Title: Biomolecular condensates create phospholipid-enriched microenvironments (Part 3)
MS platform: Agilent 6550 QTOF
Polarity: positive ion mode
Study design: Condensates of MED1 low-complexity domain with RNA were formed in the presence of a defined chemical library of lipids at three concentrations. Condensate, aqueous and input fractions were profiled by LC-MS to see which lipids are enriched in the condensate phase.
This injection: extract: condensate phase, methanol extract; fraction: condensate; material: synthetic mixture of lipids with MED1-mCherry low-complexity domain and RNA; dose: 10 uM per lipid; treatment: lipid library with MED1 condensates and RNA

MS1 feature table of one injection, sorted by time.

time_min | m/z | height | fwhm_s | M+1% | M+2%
8.51 | 296.201 | 6.3e3 | 10 | - | -
8.52 | 208.119 | 3.8e4 | 11 | - | -
8.52 | 241.216 | 2.0e4 | 66 | - | -
8.52 | 249.221 | 1.7e4 | 55 | - | -
8.52 | 241.181 | 1.4e4 | 48 | - | -
8.52 | 190.106 | 1.1e4 | 10 | - | -
8.52 | 95.085 | 7.4e3 | 13 | - | -
8.52 | 305.270 | 7.1e3 | 14 | - | -
8.52 | 355.286 | 6.5e3 | 5 | - | -
8.54 | 149.023 | 2.8e4 | 77 | - | -
8.54 | 292.191 | 2.4e4 | 69 | - | -
8.54 | 415.212 | 2.1e4 | 64 | 28 | -
8.54 | 255.232 | 2.0e4 | 52 | - | -
8.54 | 353.233 | 1.8e4 | 63 | - | -
8.54 | 269.247 | 1.8e4 | 64 | - | -
8.54 | 338.342 | 1.8e4 | 50 | - | -
8.54 | 154.086 | 1.7e4 | 50 | - | -
8.54 | 269.211 | 1.7e4 | 48 | - | -
8.54 | 149.060 | 1.5e4 | 35 | - | -
8.54 | 315.261 | 1.4e4 | 6 | - | -
8.54 | 197.154 | 1.3e4 | 47 | - | -
8.54 | 239.164 | 1.3e4 | 48 | - | -
8.54 | 236.169 | 1.3e4 | 8 | - | -
8.54 | 368.254 | 1.3e4 | 23 | - | -
8.54 | 162.077 | 1.2e4 | 11 | - | -
8.54 | 171.142 | 1.1e4 | 31 | - | -
8.54 | 276.194 | 9.9e3 | 14 | - | -
8.54 | 163.075 | 9.2e3 | 18 | - | -
8.54 | 152.071 | 9.2e3 | 16 | - | -
8.54 | 308.279 | 9.0e3 | 17 | - | -
8.54 | 196.134 | 8.6e3 | 15 | - | -
8.54 | 261.241 | 8.4e3 | 20 | - | -
8.54 | 432.240 | 8.3e3 | 16 | - | -
8.54 | 246.170 | 8.1e3 | 18 | - | -
8.54 | 341.304 | 7.9e3 | 13 | - | -
8.54 | 473.265 | 7.5e3 | 15 | - | -
8.54 | 273.207 | 7.3e3 | 14 | - | -
8.54 | 169.088 | 7.3e3 | 9 | - | -
8.54 | 254.222 | 7.2e3 | 13 | - | -
8.54 | 123.082 | 7.1e3 | 9 | - | -
8.54 | 386.255 | 7.1e3 | 9 | - | -
8.54 | 313.146 | 7.1e3 | 7 | - | -
8.54 | 314.270 | 7.1e3 | 7 | - | -
8.54 | 284.294 | 6.9e3 | 13 | - | -
8.54 | 227.129 | 6.8e3 | 12 | - | -
8.54 | 286.239 | 6.4e3 | 6 | - | -
8.56 | 238.143 | 2.1e4 | 61 | - | -
8.56 | 222.119 | 2.1e4 | 63 | - | -
8.56 | 173.056 | 2.0e4 | 17 | - | -
8.56 | 674.463 | 1.8e4 | 44 | 46 | -
8.56 | 354.230 | 1.7e4 | 46 | - | -
8.56 | 165.055 | 1.6e4 | 41 | - | -
8.56 | 309.172 | 1.4e4 | 11 | - | -
8.56 | 255.194 | 1.4e4 | 46 | - | -
8.56 | 219.174 | 1.3e4 | 33 | - | -
8.56 | 213.149 | 1.2e4 | 40 | - | -
8.56 | 369.242 | 1.2e4 | 34 | - | -
8.56 | 276.188 | 1.1e4 | 9 | - | -
8.56 | 205.085 | 1.1e4 | 24 | - | -
8.56 | 134.081 | 1.1e4 | 7 | - | -
8.56 | 328.212 | 1.0e4 | 21 | - | -
8.56 | 207.066 | 9.9e3 | 20 | - | -
8.56 | 341.198 | 9.3e3 | 22 | - | -
8.56 | 181.122 | 8.7e3 | 20 | - | -
8.56 | 282.279 | 8.2e3 | 15 | - | -
8.56 | 793.632 | 7.9e3 | 4 | - | -
8.56 | 242.078 | 7.8e3 | 4 | - | -
8.56 | 280.149 | 7.6e3 | 5 | - | -
8.56 | 775.592 | 7.2e3 | 5 | - | -
8.56 | 238.180 | 7.0e3 | 12 | - | -
8.56 | 308.120 | 6.7e3 | 5 | - | -
8.56 | 301.228 | 6.7e3 | 13 | - | -
8.56 | 111.089 | 6.6e3 | 7 | - | -
8.56 | 358.223 | 6.5e3 | 10 | - | -
8.56 | 355.319 | 6.4e3 | 9 | - | -
8.56 | 109.101 | 5.9e3 | 5 | - | -
8.56 | 115.049 | 5.7e3 | 6 | - | -
8.57 | 302.197 | 3.1e4 | 131 | 22 | -
8.57 | 255.124 | 2.2e4 | 50 | - | -
8.57 | 219.101 | 1.7e4 | 28 | - | -
8.57 | 269.139 | 1.7e4 | 46 | - | -
8.57 | 370.257 | 1.3e4 | 47 | - | -
8.57 | 118.050 | 1.2e4 | 15 | - | -
8.57 | 148.060 | 1.2e4 | 6 | - | -
8.57 | 199.138 | 7.2e3 | 9 | - | -
8.57 | 339.289 | 6.3e3 | 9 | - | -
8.57 | 292.271 | 6.0e3 | 5 | - | -
8.59 | 261.084 | 2.9e4 | 6 | - | -
8.59 | 209.155 | 2.6e4 | 77 | - | -
8.59 | 678.507 | 1.3e4 | 7 | - | -
8.59 | 233.078 | 8.2e3 | 8 | - | -
8.59 | 372.241 | 7.1e3 | 16 | - | -
8.61 | 728.454 | 3.5e4 | 5 | 45 | -
8.61 | 410.254 | 3.2e4 | 5 | - | -
8.61 | 162.004 | 3.2e4 | 6 | - | -
8.61 | 696.438 | 2.8e4 | 9 | 35 | -
8.61 | 742.394 | 1.9e4 | 4 | - | -
8.64 | 636.460 | 2.4e4 | 7 | - | -
8.65 | 645.430 | 2.5e4 | 6 | - | -
8.67 | 1271.912 | 2.2e4 | 4 | - | -
8.67 | 680.498 | 2.1e4 | 5 | - | -
8.95 | 680.497 | 2.1e4 | 8 | - | -
9.02 | 359.007 | 2.2e4 | 8 | - | -
9.02 | 589.299 | 1.3e4 | 5 | - | -
9.04 | 357.008 | 3.6e4 | 9 | - | -
9.05 | 134.044 | 3.5e4 | 21 | - | -
9.05 | 354.079 | 1.8e4 | 6 | - | -
9.05 | 740.464 | 1.4e4 | 13 | - | -
9.05 | 102.055 | 1.3e4 | 14 | - | -
9.05 | 402.233 | 1.2e4 | 8 | - | -
9.05 | 412.234 | 1.0e4 | 10 | - | -
9.07 | 231.061 | 3.6e4 | 9 | - | -
9.07 | 208.169 | 1.6e4 | 16 | - | -
9.07 | 116.107 | 1.0e4 | 12 | - | -
9.09 | 197.153 | 1.3e4 | 19 | - | -
9.10 | 970.454 | 2.2e4 | 11 | 54 | 53
9.10 | 125.070 | 2.2e4 | 15 | - | -
9.10 | 253.144 | 1.2e4 | 13 | - | -
9.10 | 213.149 | 1.0e4 | 11 | - | -
9.10 | 278.182 | 1.0e4 | 13 | - | -
9.12 | 118.086 | 3.2e4 | 16 | - | -
9.12 | 778.399 | 2.4e4 | 13 | 45 | -
9.12 | 370.256 | 1.2e4 | 11 | - | -
9.12 | 210.120 | 1.0e4 | 5 | - | -
9.12 | 283.263 | 8.9e3 | 10 | - | -
9.12 | 703.021 | 7.9e3 | 8 | - | -
9.12 | 346.333 | 7.3e3 | 5 | - | -
9.13 | 264.083 | 2.8e4 | 17 | - | -
9.13 | 399.107 | 1.9e4 | 12 | - | -
9.13 | 203.106 | 1.9e4 | 15 | - | -
9.13 | 227.200 | 1.8e4 | 18 | - | -
9.13 | 260.166 | 1.8e4 | 17 | - | -
9.13 | 353.232 | 1.5e4 | 15 | - | -
9.13 | 139.086 | 1.4e4 | 11 | - | -
9.13 | 269.210 | 1.4e4 | 13 | - | -
9.13 | 199.169 | 1.3e4 | 15 | - | -
9.13 | 342.227 | 1.2e4 | 12 | - | -
9.13 | 255.194 | 1.2e4 | 12 | - | -
9.13 | 241.180 | 1.1e4 | 12 | - | -
9.13 | 188.091 | 1.0e4 | 10 | - | -
9.13 | 735.573 | 8.7e3 | 10 | - | -
9.13 | 285.171 | 8.5e3 | 9 | - | -
9.13 | 255.158 | 8.4e3 | 7 | - | -
9.13 | 181.122 | 8.2e3 | 9 | - | -
9.13 | 229.144 | 8.0e3 | 9 | - | -
9.13 | 315.254 | 7.3e3 | 7 | - | -
9.15 | 295.186 | 3.0e4 | 11 | - | -
9.15 | 209.154 | 2.3e4 | 19 | - | -
9.15 | 420.332 | 2.0e4 | 16 | - | -
9.15 | 220.168 | 1.7e4 | 15 | - | -
9.15 | 227.162 | 1.6e4 | 15 | - | -
9.15 | 383.254 | 1.5e4 | 14 | - | -
9.15 | 221.147 | 1.2e4 | 10 | - | -
9.15 | 368.254 | 1.2e4 | 11 | - | -
9.15 | 313.236 | 1.1e4 | 12 | - | -
9.15 | 257.168 | 1.1e4 | 7 | - | -
9.15 | 215.128 | 9.4e3 | 11 | - | -
9.15 | 335.232 | 9.3e3 | 10 | - | -
9.15 | 276.192 | 8.1e3 | 9 | - | -
9.15 | 64.015 | 7.3e3 | 8 | - | -
9.15 | 308.187 | 6.8e3 | 6 | - | -
9.15 | 232.154 | 6.0e3 | 7 | - | -
9.17 | 697.028 | 3.8e4 | 10 | 33 | 77
9.17 | 220.145 | 3.7e4 | 13 | - | -
9.17 | 238.152 | 3.1e4 | 10 | - | -
9.17 | 219.099 | 2.7e4 | 17 | - | -
9.17 | 353.012 | 2.7e4 | 10 | - | -
9.17 | 255.123 | 2.2e4 | 16 | - | -
9.17 | 292.191 | 2.0e4 | 16 | - | -
9.17 | 269.139 | 1.8e4 | 14 | - | -
9.17 | 222.121 | 1.7e4 | 16 | - | -
9.17 | 371.000 | 1.5e4 | 11 | - | -
9.17 | 154.086 | 1.4e4 | 13 | - | -
9.17 | 171.138 | 1.2e4 | 12 | - | -
9.17 | 297.241 | 1.1e4 | 11 | - | -
9.17 | 285.242 | 1.1e4 | 13 | - | -
9.17 | 191.105 | 1.1e4 | 10 | - | -
9.17 | 641.108 | 8.2e3 | 7 | - | -
9.17 | 253.179 | 7.5e3 | 8 | - | -
9.17 | 243.161 | 7.1e3 | 7 | - | -
9.17 | 721.006 | 6.9e3 | 5 | - | -
9.17 | 263.124 | 6.7e3 | 7 | - | -
9.17 | 246.171 | 6.3e3 | 7 | - | -
9.17 | 341.304 | 5.9e3 | 5 | - | -
9.17 | 239.199 | 5.5e3 | 5 | - | -
9.18 | 59.059 | 3.8e4 | 18 | - | -
9.18 | 302.197 | 3.1e4 | 23 | - | -
9.18 | 224.128 | 1.9e4 | 16 | - | -
9.18 | 734.570 | 1.9e4 | 15 | - | -
9.18 | 415.212 | 1.6e4 | 13 | - | -
9.18 | 354.230 | 1.6e4 | 12 | - | -
9.18 | 269.247 | 1.5e4 | 16 | - | -
9.18 | 255.231 | 1.5e4 | 16 | - | -
9.18 | 239.163 | 1.5e4 | 14 | - | -
9.18 | 307.299 | 1.5e4 | 11 | 34 | -
9.18 | 277.251 | 1.5e4 | 13 | - | -
9.18 | 111.091 | 1.2e4 | 12 | - | -
9.18 | 371.075 | 1.2e4 | 8 | - | -
9.18 | 252.170 | 1.2e4 | 9 | - | -
9.18 | 239.129 | 1.1e4 | 10 | - | -
9.18 | 341.197 | 9.8e3 | 10 | - | -
9.18 | 249.185 | 9.4e3 | 9 | - | -
9.18 | 185.153 | 9.0e3 | 10 | - | -
9.18 | 269.174 | 8.9e3 | 9 | - | -
9.18 | 257.211 | 8.8e3 | 7 | - | -
9.18 | 235.131 | 8.8e3 | 8 | - | -
9.18 | 719.011 | 8.6e3 | 6 | - | -
9.18 | 338.233 | 8.5e3 | 9 | - | -
9.18 | 200.129 | 8.4e3 | 8 | - | -
9.18 | 792.629 | 8.0e3 | 7 | - | -
9.18 | 181.050 | 7.7e3 | 7 | - | -
9.18 | 259.157 | 7.1e3 | 5 | - | -
9.18 | 358.223 | 6.8e3 | 6 | - | -
9.18 | 265.214 | 6.7e3 | 6 | - | -
9.18 | 356.243 | 6.4e3 | 6 | - | -
9.18 | 261.221 | 6.3e3 | 6 | - | -
9.18 | 573.535 | 5.7e3 | 4 | - | -
9.18 | 199.097 | 5.3e3 | 4 | - | -
9.20 | 189.087 | 3.8e4 | 15 | - | -
9.20 | 237.221 | 3.6e4 | 24 | 22 | -
9.20 | 131.081 | 2.8e4 | 14 | - | -
9.20 | 773.587 | 2.5e4 | 12 | 57 | -
9.20 | 176.055 | 2.1e4 | 13 | - | -
9.20 | 213.184 | 1.7e4 | 18 | - | -
9.20 | 161.096 | 1.7e4 | 15 | - | -
9.20 | 338.342 | 1.6e4 | 13 | - | -
9.20 | 160.061 | 1.6e4 | 12 | - | -
9.20 | 674.463 | 1.5e4 | 12 | 49 | -
9.20 | 235.169 | 1.5e4 | 16 | - | -
9.20 | 86.060 | 1.5e4 | 13 | - | -
9.20 | 369.242 | 1.4e4 | 12 | - | -
9.20 | 165.055 | 1.3e4 | 10 | - | -
9.20 | 323.184 | 1.2e4 | 13 | - | -
9.20 | 285.206 | 1.2e4 | 12 | - | -
9.20 | 196.169 | 1.1e4 | 10 | - | -
9.20 | 335.331 | 1.1e4 | 12 | - | -
9.20 | 327.252 | 1.0e4 | 11 | - | -
9.20 | 265.252 | 1.0e4 | 11 | - | -
9.20 | 289.250 | 1.0e4 | 9 | - | -
9.20 | 180.086 | 9.6e3 | 8 | - | -
9.20 | 313.273 | 9.4e3 | 9 | - | -
9.20 | 391.284 | 9.3e3 | 11 | - | -
9.20 | 328.212 | 9.3e3 | 10 | - | -
9.20 | 371.316 | 8.7e3 | 9 | - | -
9.20 | 299.258 | 8.7e3 | 10 | - | -
9.20 | 224.166 | 8.4e3 | 9 | - | -
9.20 | 207.065 | 8.1e3 | 10 | - | -
9.20 | 324.216 | 8.0e3 | 8 | - | -
9.20 | 176.102 | 8.0e3 | 7 | - | -
9.20 | 271.191 | 7.9e3 | 9 | - | -
9.20 | 287.229 | 7.4e3 | 7 | - | -
9.20 | 180.101 | 7.1e3 | 6 | - | -
9.20 | 123.082 | 7.0e3 | 8 | - | -
9.20 | 229.179 | 6.9e3 | 7 | - | -
9.20 | 252.127 | 6.7e3 | 6 | - | -
9.20 | 386.254 | 6.6e3 | 6 | - | -
9.20 | 109.101 | 6.4e3 | 5 | - | -
9.20 | 274.104 | 6.3e3 | 4 | - | -
9.20 | 242.178 | 6.2e3 | 5 | - | -
9.20 | 197.118 | 6.0e3 | 6 | - | -
9.20 | 201.088 | 5.7e3 | 5 | - | -
9.20 | 384.256 | 5.7e3 | 4 | - | -
9.20 | 185.091 | 5.5e3 | 5 | - | -
9.20 | 474.271 | 5.4e3 | 4 | - | -
9.22 | 159.076 | 3.3e4 | 10 | - | -
9.22 | 149.023 | 2.8e4 | 19 | - | -
9.22 | 122.081 | 2.5e4 | 15 | - | -
9.22 | 138.091 | 2.3e4 | 17 | - | -
9.22 | 263.234 | 2.2e4 | 18 | - | -
9.22 | 121.051 | 1.9e4 | 16 | - | -
9.22 | 150.076 | 1.8e4 | 11 | - | -
9.22 | 241.216 | 1.7e4 | 18 | - | -
9.22 | 72.044 | 1.6e4 | 11 | - | -
9.22 | 249.221 | 1.6e4 | 15 | - | -
9.22 | 209.189 | 1.6e4 | 19 | - | -
9.22 | 545.504 | 1.5e4 | 8 | - | -
9.22 | 309.171 | 1.5e4 | 11 | - | -
9.22 | 205.084 | 1.4e4 | 13 | - | -
9.22 | 190.073 | 1.3e4 | 12 | - | -
9.22 | 267.159 | 1.3e4 | 12 | - | -
9.22 | 236.166 | 1.1e4 | 12 | - | -
9.22 | 254.175 | 1.1e4 | 12 | - | -
9.22 | 219.173 | 1.1e4 | 13 | - | -
9.22 | 195.137 | 1.1e4 | 9 | - | -
9.22 | 130.050 | 1.0e4 | 9 | - | -
9.22 | 559.519 | 1.0e4 | 8 | - | -
9.22 | 265.180 | 1.0e4 | 10 | - | -
9.22 | 168.102 | 9.5e3 | 12 | - | -
9.22 | 299.222 | 9.2e3 | 8 | - | -
9.22 | 297.278 | 9.0e3 | 8 | - | -
9.22 | 259.197 | 8.7e3 | 8 | - | -
9.22 | 280.191 | 8.5e3 | 8 | - | -
9.22 | 271.227 | 8.3e3 | 10 | - | -
9.22 | 169.088 | 7.9e3 | 9 | - | -
9.22 | 230.175 | 7.8e3 | 9 | - | -
9.22 | 303.269 | 7.7e3 | 7 | - | -
9.22 | 228.232 | 7.0e3 | 8 | - | -
9.22 | 95.085 | 6.9e3 | 7 | - | -
9.22 | 281.175 | 6.9e3 | 6 | - | -
9.22 | 283.196 | 6.8e3 | 5 | - | -
9.22 | 104.070 | 6.8e3 | 5 | - | -
9.22 | 273.208 | 6.5e3 | 7 | - | -
9.22 | 284.294 | 6.3e3 | 6 | - | -
9.22 | 459.270 | 6.2e3 | 4 | - | -
9.22 | 102.127 | 6.1e3 | 6 | - | -
9.22 | 89.034 | 5.9e3 | 5 | - | -
9.22 | 170.118 | 5.6e3 | 6 | - | -
9.22 | 359.183 | 5.2e3 | 4 | - | -
9.23 | 347.183 | 3.8e4 | 16 | 31 | -
9.23 | 173.092 | 2.9e4 | 10 | - | -
9.23 | 318.301 | 2.2e4 | 9 | - | -
9.23 | 279.160 | 2.0e4 | 18 | - | -
9.23 | 291.266 | 2.0e4 | 15 | - | -
9.23 | 177.088 | 1.8e4 | 13 | - | -
9.23 | 547.519 | 1.6e4 | 8 | 40 | -
9.23 | 122.095 | 1.6e4 | 19 | - | -
9.23 | 210.132 | 1.6e4 | 6 | - | -
9.23 | 266.212 | 1.6e4 | 15 | - | -
9.23 | 317.057 | 1.6e4 | 16 | - | -
9.23 | 332.184 | 1.5e4 | 13 | - | -
9.23 | 114.056 | 1.5e4 | 6 | - | -
9.23 | 89.070 | 1.4e4 | 13 | - | -
9.23 | 149.060 | 1.4e4 | 13 | - | -
9.23 | 425.288 | 1.3e4 | 12 | - | -
9.23 | 309.205 | 1.3e4 | 12 | - | -
9.23 | 267.124 | 1.3e4 | 12 | - | -
9.23 | 262.179 | 1.3e4 | 12 | - | -
9.23 | 283.225 | 1.2e4 | 9 | - | -
9.23 | 226.189 | 1.2e4 | 10 | - | -
9.23 | 267.195 | 1.1e4 | 12 | - | -
9.23 | 638.439 | 1.0e4 | 6 | - | -
9.23 | 153.063 | 1.0e4 | 11 | - | -
9.23 | 129.065 | 9.1e3 | 10 | - | -
9.23 | 163.075 | 8.9e3 | 10 | - | -
9.23 | 146.081 | 8.8e3 | 8 | - | -
9.23 | 145.097 | 8.7e3 | 6 | - | -
9.23 | 319.300 | 8.1e3 | 5 | - | -
9.23 | 273.180 | 7.2e3 | 8 | - | -
9.23 | 153.091 | 7.0e3 | 6 | - | -
9.23 | 376.213 | 7.0e3 | 4 | - | -
9.23 | 922.010 | 6.9e3 | 8 | - | -
9.23 | 299.161 | 6.6e3 | 4 | - | -
9.23 | 341.269 | 5.9e3 | 6 | - | -
9.23 | 233.079 | 5.5e3 | 4 | - | -
9.25 | 60.043 | 3.4e4 | 28 | - | -
9.25 | 261.145 | 2.9e4 | 8 | - | -
9.25 | 531.489 | 2.2e4 | 8 | 42 | -
9.25 | 222.148 | 1.4e4 | 14 | - | -
9.25 | 602.313 | 1.4e4 | 6 | - | -
9.25 | 533.504 | 1.0e4 | 6 | - | -
9.27 | 106.049 | 3.7e4 | 7 | - | -
9.27 | 519.488 | 2.7e4 | 8 | 37 | -
9.27 | 666.274 | 2.2e4 | 4 | - | -
9.28 | 858.330 | 2.5e4 | 5 | - | -
9.28 | 517.473 | 2.0e4 | 7 | - | -
9.30 | 290.269 | 3.6e4 | 6 | - | -
9.30 | 503.457 | 1.9e4 | 7 | - | -
9.33 | 568.373 | 2.0e4 | 4 | - | -
9.42 | 184.073 | 3.0e4 | 18 | - | -
9.53 | 1131.757 | 1.8e4 | 5 | - | -
9.55 | 568.373 | 2.5e4 | 7 | - | -
9.58 | 388.394 | 3.7e4 | 10 | - | -
9.58 | 496.304 | 2.3e4 | 5 | - | -
9.61 | 345.070 | 1.9e4 | 7 | - | -
9.63 | 60.043 | 2.5e4 | 35 | - | -
9.65 | 386.093 | 1.8e4 | 11 | - | -
9.66 | 312.326 | 2.5e4 | 11 | - | -
9.68 | 223.206 | 3.6e4 | 39 | - | -
9.68 | 824.392 | 2.2e4 | 5 | - | -
9.70 | 132.065 | 3.6e4 | 18 | - | -
9.70 | 312.190 | 2.5e4 | 31 | - | -
9.73 | 524.371 | 3.6e4 | 10 | - | -
9.73 | 163.086 | 2.8e4 | 7 | - | -
9.73 | 209.118 | 2.6e4 | 32 | - | -
9.73 | 118.086 | 2.3e4 | 13 | - | -
9.73 | 237.221 | 2.2e4 | 33 | - | -
9.73 | 222.116 | 1.7e4 | 21 | - | -
9.75 | 284.295 | 3.0e4 | 8 | - | -
9.75 | 302.197 | 2.5e4 | 32 | - | -
9.76 | 191.103 | 2.8e4 | 22 | - | -
9.76 | 383.254 | 1.5e4 | 6 | - | -
9.80 | 370.092 | 2.0e4 | 5 | - | -
9.80 | 132.102 | 1.6e4 | 5 | - | -
9.80 | 368.254 | 1.3e4 | 4 | - | -
9.81 | 234.109 | 3.5e4 | 9 | - | -
9.81 | 159.076 | 2.9e4 | 9 | - | -
9.81 | 246.109 | 2.7e4 | 8 | - | -
9.81 | 247.093 | 2.4e4 | 7 | - | -
9.81 | 186.087 | 2.1e4 | 6 | - | -
9.86 | 244.206 | 2.5e4 | 16 | - | -
9.86 | 430.389 | 1.6e4 | 7 | - | -
9.86 | 258.279 | 1.6e4 | 7 | - | -
9.88 | 809.429 | 3.0e4 | 13 | - | -
9.91 | 184.073 | 2.2e4 | 9 | - | -
9.91 | 1069.650 | 1.7e4 | 11 | - | -
9.93 | 1005.654 | 2.6e4 | 15 | 56 | -
9.93 | 840.370 | 1.6e4 | 8 | - | -
9.95 | 345.037 | 2.8e4 | 10 | - | -
9.96 | 368.425 | 1.9e4 | 9 | - | -
9.98 | 346.021 | 2.5e4 | 8 | - | -
